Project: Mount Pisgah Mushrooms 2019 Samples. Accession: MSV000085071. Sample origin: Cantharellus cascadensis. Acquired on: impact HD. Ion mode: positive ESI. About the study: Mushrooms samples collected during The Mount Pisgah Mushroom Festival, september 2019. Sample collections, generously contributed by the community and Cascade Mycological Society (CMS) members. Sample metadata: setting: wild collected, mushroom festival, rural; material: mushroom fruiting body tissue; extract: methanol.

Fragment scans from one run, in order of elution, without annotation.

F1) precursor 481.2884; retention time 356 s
**over 25%** 481.288 / 355.216
**up to 25%** 373.229 / 357.224 / 356.220

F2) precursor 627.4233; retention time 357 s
**over 25%** 627.423 / 331.179 / 319.214
**up to 25%** 625.408 / 624.394 / 610.414 / 609.412 / 444.312 / 443.308 / 335.209 / 333.186 / 332.182 / 320.218 / 317.199 / 313.168 / 301.203 / 208.086 / 207.083

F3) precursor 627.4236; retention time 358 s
**over 25%** 627.423 / 625.407 / 331.178 / 319.215 / 207.083
**up to 25%** 624.394 / 624.038 / 609.411 / 444.310 / 443.307 / 347.177 / 335.212 / 333.194 / 332.182 / 320.219 / 317.200 / 313.168 / 208.089

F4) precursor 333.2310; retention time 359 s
**over 25%** 333.230
**up to 25%** 331.178 / 207.082 / 159.102 / 135.099 / 132.063 / 109.074 / 95.060 / 93.042 / 83.061 / 81.043

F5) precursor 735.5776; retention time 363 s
**over 25%** 498.376 / 475.378 / 474.374 / 379.274 / 236.135
**up to 25%** 733.449 / 732.572 / 634.515 / 599.500 / 500.385 / 499.384 / 480.362 / 476.382 / 472.368 / 456.367 / 380.275 / 162.095 / 144.080

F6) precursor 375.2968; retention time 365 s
**over 25%** 375.296 / 251.164 / 250.157 / 249.149 / 235.134
**up to 25%** 236.139 / 234.125 / 224.135 / 223.132 / 221.120 / 211.132 / 209.116 / 208.107 / 197.115 / 195.100 / 183.097 / 159.097 / 157.081

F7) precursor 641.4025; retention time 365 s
**over 25%** 363.170
**up to 25%** 639.418 / 638.408 / 582.246 / 545.421 / 541.384 / 364.173 / 361.154 / 335.174 / 331.178 / 319.182 / 222.102 / 221.100 / 207.084

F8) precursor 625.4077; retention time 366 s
**over 25%** 347.174
**up to 25%** 625.408 / 623.032 / 622.029 / 348.177

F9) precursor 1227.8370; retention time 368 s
**over 25%** 626.411 / 625.408 / 347.174
**up to 25%** 627.415 / 348.178

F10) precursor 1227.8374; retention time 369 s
**over 25%** 626.411 / 625.408 / 347.174
**up to 25%** 627.415 / 348.178 / 325.191

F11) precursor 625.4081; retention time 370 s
**over 25%** 622.028 / 347.174
**up to 25%** 625.407 / 623.031 / 558.017 / 540.004 / 477.985 / 348.177 / 331.178 / 319.215

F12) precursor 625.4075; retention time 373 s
**over 25%** 622.028 / 347.174
**up to 25%** 625.406 / 623.389 / 623.030 / 540.005 / 349.185 / 348.177 / 331.178
